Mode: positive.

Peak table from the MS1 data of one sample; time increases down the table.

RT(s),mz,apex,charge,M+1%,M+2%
963,616.409,2.0e1,-,-,-
963,424.365,1.8e1,-,-,-
963,639.656,1.4e1,-,-,-
964,568.572,5.9e1,-,-,-
964,186.983,2.3e1,-,-,-
964,468.409,2.2e1,-,-,-
964,691.671,2.2e1,-,-,-
964,532.485,1.8e1,-,-,-
964,511.484,1.7e1,-,-,-
964,746.542,1.3e1,-,-,-
965,552.539,6.4e1,-,-,-
965,679.679,1.9e1,-,-,-
965,550.520,5.8e1,-,-,-
965,275.267,5.4e1,-,-,-
965,560.513,3.0e1,-,-,-
965,350.268,2.5e1,-,-,-
965,500.512,1.4e1,-,-,-
966,606.587,6.9e1,-,-,-
966,554.561,6.0e1,-,-,-
966,594.591,5.9e1,-,-,-
966,200.165,5.5e1,-,-,-
966,184.982,4.2e1,-,-,-
966,581.566,4.2e1,-,-,-
966,113.016,2.7e1,-,-,-
966,730.703,2.5e1,-,-,-
966,563.516,3.7e1,-,-,-
966,676.649,3.3e1,-,-,-
967,658.604,4.6e1,-,-,-
967,664.659,4.4e1,-,-,-
967,678.676,4.2e1,-,-,-
967,522.494,3.6e1,-,-,-
967,668.642,3.3e1,-,-,-
967,671.608,2.0e1,-,-,-
967,422.374,1.3e1,-,-,-
967,554.554,5.6e1,-,-,-
967,634.608,5.4e1,-,-,-
967,652.662,4.7e1,-,-,-
967,562.522,4.5e1,-,-,-
967,539.533,3.0e1,-,-,-
967,549.512,2.6e1,-,-,-
967,546.479,2.6e1,-,-,-
967,556.456,2.1e1,-,-,-
967,545.462,1.8e1,-,-,-
967,145.953,1.6e1,-,-,-
968,599.500,2.9e1,-,-,-
968,601.531,2.8e1,-,-,-
968,597.590,2.5e1,-,-,-
968,491.421,1.4e1,-,-,-
968,608.597,6.5e1,-,-,-
968,607.577,4.6e1,-,-,-
968,690.659,3.6e1,-,-,-
968,642.581,3.6e1,-,-,-
968,672.633,3.4e1,-,-,-
968,506.464,2.5e1,-,-,-
968,540.426,1.3e1,-,-,-
969,548.507,4.9e1,-,-,-
969,565.533,4.3e1,-,-,-
969,182.188,3.0e1,-,-,-
969,498.491,2.7e1,-,-,-
969,583.596,2.6e1,-,-,-
969,598.534,2.3e1,-,-,-
969,640.562,2.2e1,-,-,-
969,726.650,1.9e1,-,-,-
969,542.565,1.8e1,-,-,-
969,719.691,1.5e1,-,-,-
969,928.225,1.5e1,-,-,-
969,595.578,4.4e1,-,-,-
969,677.665,3.5e1,-,-,-
969,647.623,3.3e1,-,-,-
969,712.648,2.1e1,-,-,-
969,541.546,2.1e1,-,-,-
969,223.987,2.0e1,-,-,-
969,102.092,1.4e1,-,-,-
970,538.523,7.0e1,1,43,-
970,184.984,5.2e1,-,-,-
970,524.513,5.0e1,-,-,-
970,616.569,4.8e1,-,-,-
970,588.545,4.3e1,-,-,-
970,512.502,4.0e1,-,-,-
970,535.481,2.7e1,-,-,-
970,724.649,2.0e1,-,-,-
970,650.642,6.4e1,-,-,-
970,614.550,4.4e1,-,-,-
970,644.600,4.1e1,-,-,-
970,666.683,3.0e1,-,-,-
970,518.446,2.5e1,-,-,-
970,573.513,2.4e1,-,-,-
970,443.322,1.8e1,-,-,-
971,596.595,5.0e1,-,-,-
971,591.546,4.5e1,-,-,-
971,672.615,4.4e1,1,65,-
971,605.568,3.9e1,-,-,-
971,688.642,3.4e1,-,-,-
971,510.489,3.2e1,-,-,-
971,549.502,2.9e1,-,-,-
971,679.670,2.8e1,-,-,-
971,141.982,2.7e1,-,-,-
971,457.330,1.6e1,-,-,-
971,662.639,4.8e1,-,-,-
971,603.554,3.8e1,-,-,-
971,146.978,3.6e1,-,-,-
971,140.993,2.6e1,-,-,-
972,622.612,6.7e1,-,-,-
972,606.589,6.4e1,-,-,-
972,568.571,6.3e1,-,-,-
972,604.567,6.1e1,-,-,-
972,621.598,5.1e1,-,-,-
972,638.644,4.5e1,-,-,-
972,607.589,4.4e1,-,-,-
972,609.590,4.3e1,-,-,-
972,520.475,2.8e1,-,-,-
972,657.598,2.4e1,-,-,-
972,545.485,2.2e1,-,-,-
972,618.579,6.6e1,1,46,-
972,676.658,3.5e1,-,-,-
972,603.542,3.5e1,-,-,-
972,589.528,2.8e1,-,-,-
972,585.489,1.9e1,-,-,-
972,528.552,1.6e1,-,-,-
973,648.618,5.7e1,-,-,-
973,554.561,5.4e1,-,-,-
973,610.610,5.1e1,-,-,-
973,593.574,4.6e1,-,-,-
973,629.567,2.6e1,-,-,-
973,601.388,1.7e1,-,-,-
973,538.513,5.9e1,-,-,-
973,646.614,5.1e1,-,-,-
973,656.601,4.0e1,-,-,-
973,645.588,3.3e1,-,-,-
973,628.561,3.1e1,-,-,-
973,186.979,2.3e1,-,-,-
973,145.961,2.0e1,-,-,-
973,583.481,1.6e1,-,-,-
973,497.477,1.2e1,-,-,-
974,671.617,3.7e1,-,-,-
974,597.613,2.5e1,-,-,-
974,129.988,1.2e1,-,-,-
974,250.181,4.6e1,-,-,-
974,551.518,4.1e1,-,-,-
974,523.493,2.5e1,-,-,-
974,394.339,1.5e1,-,-,-
975,576.537,5.7e1,-,-,-
975,619.588,3.9e1,-,-,-
975,670.587,2.9e1,-,-,-
975,357.259,2.8e1,-,-,-
975,668.578,2.4e1,-,-,-
975,622.610,5.8e1,-,-,-
975,635.607,3.7e1,-,-,-
975,645.600,3.2e1,-,-,-
975,401.289,2.8e1,-,-,-
975,313.232,2.5e1,-,-,-
976,146.981,4.5e1,-,-,-
976,666.652,3.8e1,-,-,-
976,688.655,3.7e1,-,-,-
976,586.527,3.0e1,-,-,-
976,512.515,2.6e1,-,-,-
976,542.554,2.3e1,-,-,-
976,145.950,2.0e1,-,-,-
976,407.333,1.5e1,-,-,-
976,484.370,1.3e1,-,-,-
976,650.636,5.6e1,-,-,-
976,605.560,5.0e1,-,-,-
976,524.512,4.5e1,-,-,-
976,560.512,4.2e1,-,-,-
976,182.191,4.0e1,-,-,-
976,642.577,3.8e1,-,-,-
976,637.615,3.2e1,-,-,-
976,569.572,3.1e1,-,-,-
976,689.647,2.1e1,-,-,-
977,632.589,6.6e1,-,-,-
977,562.514,5.3e1,-,-,-
977,661.611,4.1e1,-,-,-
977,684.638,2.2e1,-,-,-
977,500.510,1.5e1,-,-,-
977,538.523,5.6e1,-,-,-
977,600.533,3.2e1,-,-,-
977,532.453,2.6e1,-,-,-
978,606.581,7.0e1,-,-,-
978,634.614,6.8e1,-,-,-
978,629.194,6.7e1,-,-,-
978,526.526,4.6e1,-,-,-
978,609.606,3.9e1,-,-,-
978,647.596,3.7e1,-,-,-
978,659.590,3.2e1,-,-,-
978,643.575,3.0e1,-,-,-
978,718.684,3.0e1,-,-,-
978,728.643,2.9e1,-,-,-
978,519.453,2.0e1,-,-,-
978,630.185,6.7e1,-,-,-
978,579.544,4.1e1,-,-,-
978,184.984,3.9e1,-,-,-
978,656.582,3.7e1,-,-,-
978,745.680,2.0e1,-,-,-
978,485.354,1.6e1,-,-,-
979,554.551,5.6e1,-,-,-
979,662.638,4.9e1,-,-,-
979,619.567,4.7e1,-,-,-
979,708.699,2.5e1,-,-,-
979,608.596,6.6e1,-,-,-
979,602.555,4.7e1,-,-,-
979,678.666,4.6e1,-,-,-
979,674.635,3.9e1,-,-,-
979,546.493,3.5e1,-,-,-
979,702.662,3.4e1,-,-,-
979,518.324,2.0e1,-,-,-
979,506.457,1.8e1,-,-,-
979,725.639,1.6e1,-,-,-
979,703.685,1.5e1,-,-,-
979,685.426,1.2e1,-,-,-
980,610.604,5.7e1,-,-,-
980,635.605,4.6e1,-,-,-
980,547.479,3.8e1,-,-,-
980,686.628,3.6e1,-,-,-
980,525.508,2.7e1,-,-,-
980,593.571,4.5e1,-,-,-
980,616.568,4.3e1,-,-,-
980,522.489,3.6e1,-,-,-
980,677.647,3.0e1,-,-,-
980,561.497,2.8e1,-,-,-
980,572.513,2.5e1,-,-,-
980,391.280,2.3e1,-,-,-
980,505.443,1.4e1,-,-,-
981,718.702,2.9e1,-,-,-
981,641.580,2.5e1,-,-,-
981,640.643,2.4e1,-,-,-
981,719.514,1.9e1,-,-,-
981,186.985,1.4e1,-,-,-
981,760.703,1.3e1,-,-,-
981,604.558,6.8e1,-,-,-
981,664.649,5.8e1,-,-,-
981,591.555,4.4e1,-,-,-
981,534.488,3.2e1,-,-,-
981,512.509,3.0e1,-,-,-
981,443.337,2.6e1,-,-,-
982,562.529,5.5e1,-,-,-
982,617.549,3.7e1,-,-,-
982,140.997,2.1e1,-,-,-
982,105.957,1.3e1,-,-,-
982,614.536,4.2e1,-,-,-
982,313.225,2.5e1,-,-,-
983,604.568,6.7e1,-,-,-
983,637.626,4.2e1,-,-,-
983,494.456,2.6e1,-,-,-
983,925.626,2.3e1,-,-,-
983,747.547,1.9e1,-,-,-
983,588.528,3.9e1,-,-,-
983,689.525,2.5e1,-,-,-
983,653.659,2.5e1,-,-,-
983,186.978,1.6e1,-,-,-
984,563.505,3.3e1,-,-,-
984,611.605,2.7e1,-,-,-
984,103.957,2.6e1,-,-,-
984,566.551,6.7e1,1,53,-
984,588.538,4.4e1,-,-,-
984,510.484,3.5e1,-,-,-
984,665.646,3.2e1,-,-,-
984,445.321,2.6e1,-,-,-
984,519.452,2.0e1,-,-,-
985,540.535,5.9e1,-,-,-
985,648.625,5.5e1,-,-,-
985,673.620,3.1e1,-,-,-
985,726.648,2.4e1,-,-,-
985,217.107,2.2e1,-,-,-
985,136.018,1.7e1,-,-,-
985,564.538,5.9e1,-,-,-
985,881.613,4.1e1,-,-,-
985,589.538,3.8e1,-,-,-
985,601.536,3.5e1,-,-,-
985,876.630,3.0e1,-,-,-
985,335.276,1.8e1,-,-,-
985,384.353,1.7e1,-,-,-
986,624.620,5.4e1,-,-,-
986,559.481,2.7e1,-,-,-
986,927.216,2.0e1,-,-,-
986,543.432,1.5e1,-,-,-
986,591.548,4.7e1,-,-,-
986,635.611,4.4e1,-,-,-
986,692.685,3.5e1,-,-,-
986,656.602,3.2e1,-,-,-
986,657.578,3.2e1,-,-,-
986,507.463,2.1e1,-,-,-
986,100.506,1.9e1,-,-,-
986,273.162,1.6e1,-,-,-
986,394.337,1.5e1,-,-,-
987,610.612,5.6e1,-,-,-
987,593.561,4.8e1,-,-,-
987,553.534,3.6e1,-,-,-
987,643.285,3.2e1,-,-,-
987,508.470,2.8e1,-,-,-
987,250.180,1.5e1,-,-,-
987,457.338,1.4e1,-,-,-
987,636.619,6.0e1,-,-,-
987,538.521,5.3e1,-,-,-
987,662.637,5.2e1,-,-,-
987,602.546,4.6e1,-,-,-
987,658.605,4.2e1,-,-,-
987,669.596,3.4e1,-,-,-
987,520.468,2.6e1,-,-,-
987,721.351,2.3e1,-,-,-
987,111.518,1.8e1,-,-,-
987,511.503,1.4e1,-,-,-
987,541.422,1.3e1,-,-,-
988,550.522,5.5e1,-,-,-
988,644.589,4.5e1,-,-,-
988,588.529,4.3e1,-,-,-
988,620.603,6.9e1,-,-,-
988,554.558,4.2e1,-,-,-
988,526.527,3.8e1,-,-,-
988,357.257,3.7e1,-,-,-
988,788.598,3.6e1,-,-,-
988,694.655,3.2e1,-,-,-
988,522.481,2.8e1,-,-,-
988,313.235,2.3e1,-,-,-
988,355.278,1.4e1,-,-,-
989,660.615,5.1e1,-,-,-
989,182.187,4.3e1,-,-,-
989,793.553,3.7e1,-,-,-
989,756.681,2.2e1,-,-,-
989,729.668,1.4e1,-,-,-
989,533.342,1.3e1,-,-,-
989,634.602,6.7e1,-,-,-
989,595.574,4.9e1,-,-,-
989,581.571,4.7e1,-,-,-
989,524.507,4.2e1,-,-,-
989,630.583,3.7e1,-,-,-
989,673.609,3.6e1,-,-,-
989,535.478,3.1e1,-,-,-
989,494.453,2.3e1,-,-,-
989,663.442,2.3e1,-,-,-
989,532.463,2.1e1,-,-,-
990,648.615,6.6e1,-,-,-
990,603.542,4.1e1,-,-,-
990,536.505,4.0e1,-,-,-
990,637.624,3.8e1,-,-,-
990,571.466,3.7e1,-,-,-
990,441.339,2.1e1,-,-,-
990,576.535,5.5e1,-,-,-
990,607.583,5.4e1,-,-,-
990,567.559,4.0e1,-,-,-
990,548.514,3.8e1,-,-,-
990,736.680,2.6e1,-,-,-
990,699.611,2.3e1,-,-,-
990,379.299,1.4e1,-,-,-
990,102.074,1.3e1,-,-,-
990,504.452,1.2e1,-,-,-
991,658.611,4.9e1,-,-,-
991,605.569,4.6e1,-,-,-
991,551.522,3.8e1,-,-,-
991,413.264,2.8e1,-,-,-
991,547.490,2.4e1,-,-,-
991,751.518,2.4e1,-,-,-
991,646.610,5.2e1,-,-,-
991,574.515,4.7e1,-,-,-
991,652.651,4.6e1,-,-,-
991,560.506,3.3e1,-,-,-
991,556.570,2.8e1,-,-,-
991,696.654,2.8e1,-,-,-
991,424.360,2.3e1,-,-,-
992,632.597,5.6e1,-,-,-
992,664.648,5.5e1,-,-,-
992,552.538,4.8e1,-,-,-
992,666.655,4.4e1,-,-,-
992,617.565,4.0e1,-,-,-
992,572.476,3.1e1,-,-,-
992,401.282,2.9e1,-,-,-
992,586.510,2.7e1,-,-,-
992,512.397,2.1e1,-,-,-
992,582.583,5.9e1,-,-,-
992,596.603,5.6e1,-,-,-
992,649.615,4.7e1,-,-,-
992,591.554,4.5e1,-,-,-
992,549.508,3.0e1,-,-,-
992,512.499,3.0e1,-,-,-
992,105.957,1.3e1,-,-,-
992,170.093,1.3e1,-,-,-
993,406.326,4.8e1,-,-,-
993,704.696,3.6e1,-,-,-
993,391.275,2.3e1,-,-,-
993,528.547,1.9e1,-,-,-
993,273.169,1.8e1,-,-,-
993,434.358,1.5e1,-,-,-
993,927.244,1.3e1,-,-,-
993,665.643,3.7e1,-,-,-
993,385.293,3.5e1,-,-,-
993,510.482,3.4e1,-,-,-
993,546.487,3.2e1,-,-,-
993,710.671,2.6e1,-,-,-
993,571.473,2.2e1,-,-,-
993,514.543,1.6e1,-,-,-
993,438.368,1.6e1,-,-,-
994,634.615,5.9e1,-,-,-
994,648.628,5.5e1,-,-,-
994,635.617,4.7e1,-,-,-
994,669.592,3.8e1,-,-,-
994,357.254,3.4e1,-,-,-
994,661.473,3.2e1,-,-,-
994,575.512,3.1e1,-,-,-
994,401.289,3.0e1,-,-,-
994,573.512,2.8e1,-,-,-
994,726.653,2.3e1,-,-,-
